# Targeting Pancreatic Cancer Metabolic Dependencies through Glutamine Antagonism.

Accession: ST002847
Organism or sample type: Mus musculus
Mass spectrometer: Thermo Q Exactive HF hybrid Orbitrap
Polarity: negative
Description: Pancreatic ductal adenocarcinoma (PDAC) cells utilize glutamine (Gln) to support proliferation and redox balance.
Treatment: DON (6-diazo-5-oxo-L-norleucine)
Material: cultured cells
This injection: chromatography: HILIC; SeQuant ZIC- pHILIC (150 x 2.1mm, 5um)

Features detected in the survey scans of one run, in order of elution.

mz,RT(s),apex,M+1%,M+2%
329.1108,715,4.5e4,-,-
121.8445,715,3.8e4,-,-
78.9702,715,3.4e4,-,-
207.8290,715,2.9e4,-,-
121.8586,715,2.6e4,-,-
423.0286,715,2.6e4,-,-
121.8888,716,1.5e5,-,-
121.9109,716,1.0e5,-,-
487.5552,716,5.6e4,-,-
78.0093,716,4.7e4,-,-
77.9982,716,4.4e4,-,-
78.0315,716,4.1e4,-,-
365.0716,716,3.3e4,-,-
78.0202,717,8.7e4,-,-
218.0660,717,4.0e4,-,-
146.0800,717,3.7e4,-,-
140.0705,719,4.9e4,-,-
351.0928,719,4.0e4,-,-
152.0104,719,3.7e4,-,-
321.1292,720,1.3e5,14,-
118.0497,720,7.5e4,-,-
301.0642,720,6.7e4,-,-
148.0505,720,5.4e4,-,-
239.1392,720,4.4e4,-,-
91.0051,720,4.3e4,-,-
133.0127,720,3.8e4,-,-
560.0783,720,3.3e4,-,-
94.9626,722,1.1e5,-,-
74.0120,722,7.3e4,-,-
96.9510,722,7.0e4,-,-
130.0497,722,5.9e4,-,-
195.9995,722,3.8e4,-,-
78.0316,722,3.3e4,-,-
76.9566,722,2.8e4,-,-
272.0533,723,1.7e5,-,-
95.9603,723,1.1e5,-,-
78.0205,723,7.3e4,-,-
77.9976,723,6.9e4,-,-
78.0088,723,6.9e4,-,-
168.0418,723,4.3e4,-,-
77.9862,723,2.8e4,-,-
283.1039,723,2.8e4,-,-
169.0974,723,2.7e4,-,-
122.9839,724,9.0e4,-,-
300.0480,724,7.2e4,-,-
119.0287,724,5.3e4,-,-
267.0712,724,5.2e4,-,-
108.0408,724,4.1e4,-,-
92.0621,724,3.8e4,-,-
168.0425,724,3.3e4,-,-
130.0499,726,1.4e5,-,-
287.0488,726,1.2e5,-,-
77.0273,726,1.0e5,-,-
154.0109,726,9.2e4,-,-
133.0257,726,8.7e4,-,-
121.8928,726,8.3e4,-,-
121.9147,726,7.5e4,-,-
78.0230,726,7.1e4,-,-
74.0347,726,5.7e4,-,-
96.9851,726,5.2e4,-,-
308.0975,726,4.7e4,-,-
139.0436,726,3.8e4,-,-
397.1128,726,3.7e4,-,-
159.0283,726,3.3e4,-,-
182.1021,726,3.0e4,-,-
292.0592,727,9.5e4,-,-
71.0127,727,8.9e4,-,-
121.8703,727,7.2e4,-,-
77.9994,727,7.0e4,-,-
78.0219,727,6.4e4,-,-
121.9131,727,6.0e4,-,-
78.0331,727,3.9e4,-,-
78.0099,727,3.6e4,-,-
77.9873,727,3.4e4,-,-
369.0666,727,3.3e4,-,-
159.0213,727,2.9e4,-,-
135.0283,727,2.9e4,-,-
121.8474,727,2.7e4,-,-
136.0423,729,1.5e5,-,-
107.9326,729,1.1e5,-,-
121.8915,729,8.9e4,-,-
174.0819,729,8.7e4,-,-
78.0106,729,5.5e4,-,-
159.0219,729,4.5e4,-,-
131.6710,729,3.6e4,-,-
132.3885,729,3.5e4,-,-
92.0626,729,2.7e4,-,-
119.0157,730,9.5e4,-,-
214.1037,730,7.1e4,-,-
77.9987,730,6.8e4,-,-
191.0187,730,6.2e4,-,-
78.0214,730,5.9e4,-,-
154.0113,731,7.9e4,-,-
121.8684,731,7.2e4,-,-
78.0102,731,4.9e4,-,-
133.0134,731,3.4e4,-,-
152.0113,731,3.4e4,-,-
557.8266,731,2.7e4,-,-
137.0096,733,1.2e5,-,-
121.8899,733,8.2e4,-,-
96.9855,733,5.8e4,-,-
140.0709,733,3.1e4,-,-
76.9812,733,2.9e4,-,-
159.0290,733,2.7e4,-,-
94.9964,734,1.1e5,-,-
225.7957,734,2.9e4,-,-
169.0972,734,2.6e4,-,-
243.0268,735,5.7e4,-,-
580.0439,735,4.3e4,-,-
114.0548,735,3.9e4,-,-
474.1447,735,2.7e4,-,-
147.0289,737,1.6e5,-,-
78.0089,737,3.8e4,-,-
418.1031,737,3.0e4,-,-
428.0248,737,2.8e4,-,-
94.9629,738,1.1e5,-,-
212.9618,738,5.8e4,-,-
228.9479,738,5.5e4,-,-
111.0075,738,3.7e4,-,-
134.8641,740,1.6e5,-,-
269.0883,740,5.4e4,-,-
78.0220,740,4.5e4,-,-
163.0726,740,4.2e4,-,-
157.0497,740,3.4e4,-,-
154.0611,740,2.9e4,-,-
450.1713,740,2.8e4,-,-
80.9639,741,1.3e5,-,-
270.9674,741,1.2e5,-,-
134.0459,741,1.2e5,-,-
306.9886,741,7.1e4,-,-
161.0446,741,6.9e4,-,-
248.9829,741,6.4e4,-,-
326.9597,741,4.1e4,-,-
360.1403,741,3.5e4,-,-
384.9650,741,3.4e4,-,-
136.8619,741,3.4e4,-,-
114.9005,741,3.0e4,-,-
247.0927,742,1.2e5,9,-
154.9465,742,5.7e4,-,-
274.1038,742,4.2e4,-,-
181.0133,744,5.8e4,-,-
121.8905,744,5.7e4,-,-
229.0753,744,4.4e4,-,-
185.0558,744,4.3e4,-,-
96.9857,744,4.0e4,-,-
91.0056,744,3.2e4,-,-
167.0572,744,2.9e4,-,-
243.0977,745,9.4e4,-,-
345.0095,745,6.6e4,-,-
228.9500,745,4.3e4,-,-
485.0567,745,4.0e4,-,-
543.0617,746,1.4e5,12,-
553.0463,746,8.5e4,17,-
382.9943,746,7.5e4,-,-
478.9816,746,6.5e4,-,-
77.9988,746,5.2e4,-,-
121.9142,746,5.2e4,-,-
121.8697,746,4.8e4,-,-
495.0407,746,4.5e4,-,-
78.0220,746,4.4e4,-,-
620.1256,746,3.4e4,-,-
167.0567,746,3.0e4,-,-
207.8292,746,3.0e4,-,-
121.8912,747,6.5e4,-,-
78.0107,747,4.1e4,-,-
697.0449,747,3.1e4,-,-
630.1108,747,2.9e4,-,-
647.0622,749,1.8e5,20,9
107.9328,749,1.6e5,-,-
78.0113,749,3.4e4,-,-
487.5697,749,3.2e4,-,-
77.9994,749,3.1e4,-,-
335.0254,750,1.6e5,9,-
322.9253,750,1.1e5,-,-
468.9975,750,9.6e4,-,-
174.9457,750,5.2e4,-,-
232.0094,750,5.1e4,-,-
417.0165,750,4.1e4,-,-
78.9454,750,3.8e4,-,-
192.0170,750,3.8e4,-,-
514.0521,750,3.7e4,-,-
687.0597,750,3.4e4,-,-
280.0217,750,3.0e4,-,-
524.0779,750,2.8e4,-,-
373.0098,750,2.7e4,-,-
78.0224,751,5.0e4,-,-
111.0185,751,3.8e4,-,-
572.0886,751,3.4e4,-,-
417.0179,751,3.3e4,-,-
172.0239,751,3.1e4,-,-
313.1420,753,1.3e5,-,-
323.1306,753,6.2e4,-,-
121.8930,753,4.7e4,-,-
322.0437,753,4.4e4,-,-
121.9147,753,4.2e4,-,-
323.1367,753,4.0e4,-,-
78.0116,753,3.7e4,-,-
260.0226,753,3.6e4,-,-
224.0226,753,3.3e4,-,-
94.9627,754,1.0e5,-,-
313.1475,754,8.3e4,-,-
543.0072,754,8.2e4,10,-
78.9450,754,8.0e4,-,-
613.1377,754,6.2e4,26,-
552.9912,754,5.4e4,-,-
96.9853,754,5.2e4,-,-
121.8679,754,4.9e4,-,-
78.0215,754,4.6e4,-,-
166.0145,754,3.0e4,-,-
194.0242,755,1.7e5,-,-
71.0531,755,6.8e4,-,-
68.0494,757,8.6e4,-,-
121.9125,757,5.0e4,-,-
172.0243,757,3.6e4,-,-
448.0027,758,4.2e4,-,-
346.0548,758,3.8e4,-,-
168.0493,758,2.6e4,-,-
168.9495,760,1.2e5,-,-
78.9454,760,9.7e4,-,-
427.0243,760,9.6e4,-,-
618.0831,760,4.4e4,25,-
165.9785,760,3.0e4,-,-
246.8966,760,2.8e4,-,-
73.0283,761,7.0e4,-,-
365.9982,761,4.0e4,-,-
330.5742,761,2.8e4,-,-
248.9563,762,1.5e5,-,-
94.9960,762,1.0e5,-,-
476.0730,762,1.0e5,16,-
121.8928,762,6.3e4,-,-
121.8709,762,5.3e4,-,-
77.9997,762,5.1e4,-,-
440.9101,762,4.8e4,-,-
91.0366,762,4.5e4,-,-
356.9981,762,4.2e4,-,-
78.0111,762,4.1e4,-,-
190.9719,762,3.7e4,-,-
380.0775,762,2.9e4,-,-
338.8723,764,6.4e4,-,-
360.9693,764,5.3e4,-,-
78.0226,764,4.8e4,-,-
98.9724,764,3.7e4,-,-
347.0390,764,3.2e4,-,-
326.9416,764,3.2e4,-,-
129.0180,765,1.7e5,-,-
384.9110,765,5.4e4,16,-
121.9149,765,4.6e4,-,-
78.0004,765,4.1e4,-,-
247.9666,765,3.7e4,-,-
177.0400,765,3.0e4,-,-
325.9437,766,3.7e4,31,-
253.0490,766,3.6e4,-,-
78.0115,766,3.3e4,-,-
234.9126,766,3.2e4,-,-
212.9536,766,2.9e4,-,-
96.9508,768,1.7e5,-,-
399.0087,768,1.6e5,9,-
165.0184,768,1.4e5,-,-
399.0448,768,7.8e4,12,-
402.9215,768,7.6e4,-,-
96.9851,768,7.0e4,-,-
450.1003,769,1.2e5,14,-
96.9859,770,1.0e5,-,-
274.1036,770,4.5e4,-,-
121.8933,770,3.8e4,-,-
77.9684,770,3.4e4,-,-
146.0448,771,3.4e4,-,-
121.9154,771,3.0e4,-,-
94.9962,773,1.2e5,-,-
171.0402,773,8.8e4,-,-
185.0558,773,7.3e4,-,-
172.9979,773,3.7e4,-,-
138.9787,773,3.3e4,-,-
76.9810,773,3.2e4,-,-
306.1730,773,2.6e4,-,-
336.8971,773,2.6e4,-,-
231.0265,774,9.9e4,-,-
111.0076,774,4.0e4,-,-
162.9587,774,3.4e4,-,-
78.0227,774,3.0e4,-,-
134.8641,775,1.5e5,-,-
384.9654,775,9.1e4,11,-
169.0968,775,3.1e4,-,-
154.0612,775,2.9e4,-,-
138.9789,777,4.2e4,-,-
235.9525,777,3.8e4,-,-
128.0353,777,3.4e4,-,-
155.9455,777,2.6e4,-,-
232.9237,778,1.3e5,-,-
118.0497,778,4.6e4,-,-
208.9336,778,4.2e4,-,-
78.9656,778,3.3e4,-,-
173.9566,779,7.6e4,-,-
174.9537,779,4.3e4,-,-
163.0727,779,4.2e4,-,-
96.9758,781,1.1e5,-,-
82.9529,781,5.1e4,-,-
228.9478,781,4.2e4,-,-
169.0973,781,4.0e4,-,-
170.0196,781,3.3e4,-,-
194.9389,781,3.2e4,-,-
177.0394,781,3.2e4,-,-
162.9594,782,4.3e4,-,-
77.9684,782,3.5e4,-,-
78.0227,782,3.4e4,-,-
313.9299,782,2.8e4,-,-
193.0344,784,4.0e4,-,-
76.9567,784,3.2e4,-,-
166.0152,784,2.9e4,-,-
206.0457,784,2.8e4,-,-
94.9629,785,1.1e5,-,-
94.9964,785,1.1e5,-,-
228.9498,785,4.2e4,-,-
121.8936,785,4.0e4,-,-
91.0369,785,3.9e4,-,-
111.0074,785,3.9e4,-,-
114.9004,785,3.6e4,-,-
229.0752,785,3.5e4,-,-
530.1708,785,3.1e4,-,-
76.9813,785,2.8e4,-,-
147.0290,786,5.3e4,-,-
172.0244,786,4.8e4,-,-
487.5702,786,3.2e4,-,-
74.9896,787,1.8e5,-,-
219.0613,787,1.6e5,-,-
94.9624,787,1.2e5,-,-
130.0858,787,3.8e4,-,-
150.0297,787,3.4e4,-,-
171.0048,787,3.2e4,-,-
168.0491,787,2.9e4,-,-
121.9130,789,5.7e4,-,-
91.0048,789,3.9e4,-,-
459.0296,789,3.0e4,-,-
166.0138,789,2.9e4,-,-
145.0444,789,2.8e4,-,-
585.0577,789,2.6e4,-,-
689.1056,790,5.6e4,-,-
78.0110,790,5.1e4,-,-
78.0214,790,5.1e4,-,-
195.9991,790,4.8e4,-,-
487.5630,790,4.4e4,-,-
207.8292,790,4.1e4,-,-
75.0075,790,2.9e4,-,-
114.9006,790,2.9e4,-,-
77.9881,790,2.6e4,-,-
563.0761,792,1.8e5,16,-
322.0437,792,1.2e5,12,-
94.9960,792,1.1e5,-,-
377.0218,792,1.1e5,12,-
212.8338,792,9.0e4,-,-
331.6263,792,5.3e4,-,-
437.0313,792,5.2e4,-,-
94.9620,792,4.8e4,-,-
334.5003,792,4.8e4,-,-
91.0364,792,4.7e4,-,-
157.1219,792,4.1e4,-,-
136.8613,792,4.0e4,-,-
77.9871,792,3.1e4,-,-
78.0328,792,3.1e4,-,-
76.9809,792,2.8e4,-,-
371.0144,792,2.7e4,-,-
80.9639,793,1.3e5,-,-
191.0188,793,1.3e5,-,-
121.8684,793,6.9e4,-,-
121.9143,793,6.8e4,-,-
77.9996,793,6.3e4,-,-
78.0228,793,4.9e4,-,-
515.0082,793,4.7e4,24,-
114.0548,793,4.5e4,-,-
134.8645,793,3.8e4,-,-
185.0809,793,3.6e4,-,-
152.9942,793,3.5e4,-,-
194.9051,793,3.3e4,-,-
615.0686,793,2.9e4,-,-
152.9950,793,2.7e4,-,-
331.7435,793,2.6e4,-,-
94.9628,794,1.0e5,-,-
241.0109,794,6.6e4,-,-
78.0104,794,4.9e4,-,-
198.9533,794,3.3e4,-,-
246.0722,794,2.8e4,-,-
474.9978,794,2.6e4,-,-
333.9493,795,7.1e4,15,-
121.9124,795,6.8e4,-,-
258.9456,795,5.0e4,-,-
411.0347,795,4.2e4,-,-
136.9899,795,3.4e4,-,-
100.9842,795,3.1e4,-,-
78.0320,795,2.8e4,-,-
96.9589,797,1.2e5,-,-
453.0165,797,9.8e4,-,-
336.9986,797,9.1e4,-,-
121.8910,797,8.3e4,-,-
103.0022,797,8.0e4,-,-
78.0207,797,7.0e4,-,-
77.9985,797,6.6e4,-,-
503.0553,797,5.3e4,-,-
509.0117,797,4.8e4,-,-
196.9278,797,3.5e4,-,-
300.9777,797,2.9e4,-,-
